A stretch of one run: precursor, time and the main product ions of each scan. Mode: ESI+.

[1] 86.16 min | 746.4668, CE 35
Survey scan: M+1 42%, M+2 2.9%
517.3660:999 499.4153:341 453.4457:189 728.6073:169 307.3660:115 583.1769:115 729.3265:113 336.9581:105 700.1907:104 541.3013:102 530.9160:101 531.6168:101 661.1675:97 505.1365:91 393.3961:89 714.0563:86 546.6362:76 693.1493:60 535.4483:59 447.3515:56 643.4749:56 583.7983:55

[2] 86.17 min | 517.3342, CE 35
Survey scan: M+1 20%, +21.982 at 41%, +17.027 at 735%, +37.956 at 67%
499.3058:999 425.3463:149 407.2593:109 443.3369:86 481.3851:64 273.3125:42 447.4780:36 253.1450:33 287.1976:31 255.1953:27 433.2084:21 265.1859:21 461.2393:21 389.3277:21

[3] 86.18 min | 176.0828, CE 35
161.0823:999

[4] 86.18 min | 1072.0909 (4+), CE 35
1235.2186:999 1292.8696:970 908.5374:663 844.8663:368 909.3639:291 1259.5647:250 1236.1755:220 409.3584:149 899.7435:142 778.5527:137 1690.0042:109 1248.7421:96 895.3645:90 1301.3253:87 1260.2894:87 842.9144:83 779.3057:78 1236.9377:77 1170.2587:75 1226.3727:73 1817.7565:71 1237.6801:66

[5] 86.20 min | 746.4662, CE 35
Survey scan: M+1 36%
517.5298:999 499.3621:433 549.1750:343 516.7065:320 729.3104:239 661.3462:227 453.0424:223 535.4357:218 728.2313:195 505.6010:176 710.5153:175 727.4641:173 531.5400:130 499.9736:121 233.2744:110 558.9946:101 582.9039:91 444.3940:90 541.5422:89 441.2731:86 377.3975:86 700.0701:82

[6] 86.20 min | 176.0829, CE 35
160.9820:999

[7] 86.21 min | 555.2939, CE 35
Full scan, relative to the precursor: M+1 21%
536.5294:999 537.4411:404 518.6880:91 538.2175:41 373.3191:38 389.3106:37 509.1680:29 280.2720:28 275.1049:26 253.0716:26 367.3477:24 519.3602:23 319.2592:22

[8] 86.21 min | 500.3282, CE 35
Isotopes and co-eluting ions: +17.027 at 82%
338.3580:999 482.2920:535 446.2468:455 464.3542:271 337.2296:260 372.3648:190 408.3337:128 354.2926:109 246.2014:105 264.0986:89 344.4005:75 390.3227:72 336.4095:60 428.3483:59 434.3176:55 318.3411:52 159.0502:50 483.2599:50 286.2557:49 426.2388:49 304.8076:48 380.1106:47

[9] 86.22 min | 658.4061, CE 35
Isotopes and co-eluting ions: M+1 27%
518.4924:999 641.4847:638 517.4827:276 616.3728:154 338.3340:145 640.7156:98 337.1856:94 432.0893:61 561.7130:29 615.1837:29 378.2727:25

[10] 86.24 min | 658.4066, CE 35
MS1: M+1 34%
518.3778:999 641.4408:599 517.3408:176 338.3459:121 616.3469:119 337.2930:88 432.3817:60 306.3524:60 307.3724:54 615.6230:33

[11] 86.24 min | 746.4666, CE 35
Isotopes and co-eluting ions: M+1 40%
535.3862:999 453.2390:619 729.2859:152 391.2038:129 517.3120:125 308.8238:121 567.5730:114 625.6579:108 588.1432:104 613.0484:97 575.8677:86 403.2647:85 518.1574:83 650.3545:82 341.1703:81 666.1078:80 696.6436:68 547.4266:62 543.3499:60 374.3408:56 569.5917:56 465.1282:55

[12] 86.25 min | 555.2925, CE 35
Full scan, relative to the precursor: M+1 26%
536.5129:999 537.4504:409 518.4360:62 481.3566:52 316.3646:36 351.2690:36 423.2844:33 532.6264:31 508.8276:27 491.0706:26 292.7402:25 519.6291:24 306.6761:21

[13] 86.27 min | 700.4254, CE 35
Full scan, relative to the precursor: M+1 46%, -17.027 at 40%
503.4291:999 485.3798:680 647.4727:559 682.4940:361 521.4040:274 665.3250:223 393.2701:220 601.3613:188 629.3934:185 429.4089:145 599.5805:125 569.8137:115 683.1726:102 467.5050:96 640.3492:93 307.7024:93 374.2693:91 311.1968:90 431.3270:90 401.3307:85 450.2719:78 481.7273:78

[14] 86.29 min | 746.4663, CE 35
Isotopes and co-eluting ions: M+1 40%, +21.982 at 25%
453.2497:999 535.3515:909 518.3201:202 677.3779:98 536.4075:96 547.2236:80 517.2921:73 307.1310:54 617.3459:53 543.2899:49 545.0646:46 454.0120:45 715.6465:44 353.0071:43 541.2177:42 563.7911:39 706.0352:39 634.2999:37 626.0025:37 485.4772:36 519.9838:36 234.8929:36

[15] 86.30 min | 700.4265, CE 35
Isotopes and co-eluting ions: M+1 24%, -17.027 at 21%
503.3979:999 485.4305:595 682.3818:463 665.1336:428 647.0782:261 521.4964:189 680.9090:174 475.5059:151 467.2499:139 307.3059:137 393.1287:134 629.4003:130 380.9897:124 600.4622:121 429.4760:120 520.4133:111 647.7072:105 654.0143:104 683.5750:101 273.2303:99 473.7717:97 271.2967:96

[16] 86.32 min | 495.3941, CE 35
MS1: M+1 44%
477.3148:999 248.1985:699 423.3856:406 435.4272:360 459.3242:335 437.1126:313 364.0259:243 311.2769:225 365.2114:204 279.2721:199 363.2332:198 449.5011:195 467.2699:168 441.5358:167 434.0555:156 393.2533:145 266.9537:138 461.1955:134 339.9203:128 222.9715:128 345.3493:111 460.5085:111

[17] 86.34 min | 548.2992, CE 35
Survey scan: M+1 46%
248.1953:999 530.4536:288 529.6904:236 211.1132:157 494.1813:140 301.1364:139 233.0693:98 337.1407:87 278.9197:77 350.9048:70 531.4174:61 377.6951:53 505.2324:49 267.1403:48 465.4452:46 489.1867:42 516.8607:42 252.8460:39 461.2294:39 309.3531:36 503.0762:35 298.3677:35

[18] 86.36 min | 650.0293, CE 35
491.2930:999 492.3874:479 631.4217:455 399.2107:405 343.2596:112 298.8940:106 537.4561:94 632.6118:91 605.5690:91 613.4794:84 323.3076:80 543.2823:70 293.2135:53 359.2344:53 558.6008:49 462.4080:47 607.3301:47 401.4056:46 508.4935:46 507.4252:44 235.1680:43 349.1680:41

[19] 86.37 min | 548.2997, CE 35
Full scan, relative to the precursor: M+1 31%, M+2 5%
248.2330:999 530.3436:300 529.5144:130 489.3256:129 309.3537:126 402.4637:103 206.9879:96 262.9988:80 233.0893:79 513.0161:77 193.1915:64 477.2249:62 323.1392:49 503.2371:46 414.4725:41 210.0467:39 195.0171:38 265.2009:37 291.2481:37 487.4224:35 307.3403:31 531.1739:31

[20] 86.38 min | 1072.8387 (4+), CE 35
909.2894:999 1235.3777:830 1293.2611:494 1234.5299:491 910.1769:275 908.5040:190 409.4180:171 1259.6660:166 1236.4027:151 1322.3685:147 843.8850:140 1301.1405:97 1107.8445:88 845.6868:82 1538.4146:81 1818.0687:73 1260.5886:73 722.6550:69 1127.6423:69 936.3534:67 1139.9327:67 1365.1450:65

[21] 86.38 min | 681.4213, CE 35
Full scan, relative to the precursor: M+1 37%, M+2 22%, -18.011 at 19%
495.2944:999 571.7466:681 664.2979:679 506.6987:569 301.2186:563 665.2661:521 381.7694:475 383.3205:474 639.0516:401 477.1695:278 593.3183:250 533.1708:243 320.2325:218 303.3397:214 329.1117:200 551.0656:197 625.1605:193 555.4456:191 650.2326:186 356.4024:175 559.3436:175 554.4448:158

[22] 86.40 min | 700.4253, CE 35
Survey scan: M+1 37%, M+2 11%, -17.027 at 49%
486.2563:999 504.1732:952 683.2845:578 665.3596:530 648.4468:397 666.0671:290 410.8546:289 213.0236:230 601.6390:230 415.2471:223 529.2888:216 469.4577:199 684.0115:196 307.0908:191 390.3313:187 501.0602:184 325.3328:177 267.8598:175 551.4485:170 455.4758:163 384.7507:158 351.1000:157

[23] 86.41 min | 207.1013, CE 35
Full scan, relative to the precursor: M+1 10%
176.0124:999 177.0601:149 192.0260:147 175.0186:139 179.0608:81 150.9888:63 189.0787:37 147.0543:29

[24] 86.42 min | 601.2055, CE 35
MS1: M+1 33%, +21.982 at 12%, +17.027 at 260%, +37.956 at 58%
555.1782:999 582.4673:538 213.1031:175 544.3924:170 583.3105:164 233.0931:158 539.5119:154 301.1768:153 413.2473:121 341.2999:121 513.4036:117 428.3239:111 392.3724:100 469.0038:94 313.2137:94 499.5703:93 381.3629:91 373.0936:91 305.3325:79 445.2560:77 505.3696:77 525.3734:75

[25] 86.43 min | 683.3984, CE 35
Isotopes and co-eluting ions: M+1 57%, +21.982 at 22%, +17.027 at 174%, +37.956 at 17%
665.2215:999 623.4556:450 533.8480:320 551.1241:312 331.1915:278 639.2299:253 231.9671:237 617.1752:210 479.3499:208 277.2552:187 404.9225:181 312.9508:179 415.1757:179 391.4041:162 307.0096:152 641.2498:146 491.8558:146 612.5547:136 667.4697:136 455.2529:127 625.0879:121 552.5873:115

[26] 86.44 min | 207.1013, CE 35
176.0323:999 191.9980:153 177.0623:142 175.0039:142 179.0989:90 151.0744:65 188.9736:44 147.0167:32

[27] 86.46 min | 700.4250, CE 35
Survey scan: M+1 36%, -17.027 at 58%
504.4601:999 683.2947:935 571.3134:537 401.1802:532 503.5314:499 666.1182:491 418.7438:473 633.6057:419 648.2781:411 375.3309:389 522.4970:378 395.2291:337 486.1906:305 443.0584:304 309.0884:280 655.1837:262 381.2965:248 431.2209:232 325.1464:226 673.0948:226 392.9491:225 543.6097:216

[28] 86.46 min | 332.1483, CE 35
300.9649:999 314.2110:29 314.9639:23

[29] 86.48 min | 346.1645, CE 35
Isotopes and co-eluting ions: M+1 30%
301.0266:999 327.0890:137 309.2001:86 328.1418:79 310.2301:32

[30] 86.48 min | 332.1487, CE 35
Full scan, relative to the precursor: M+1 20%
301.0159:999 314.2676:33

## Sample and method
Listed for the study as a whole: Petroselinum crispum, blank sample
MS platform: LTQ-FT (Thermo Fisher Scientific)
This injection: cultivar: Paramount; organism: Petroselinum crispum; treatment: greenhouse grown, 34S labeled
Study: LC-MS analysis of parsley
Accession: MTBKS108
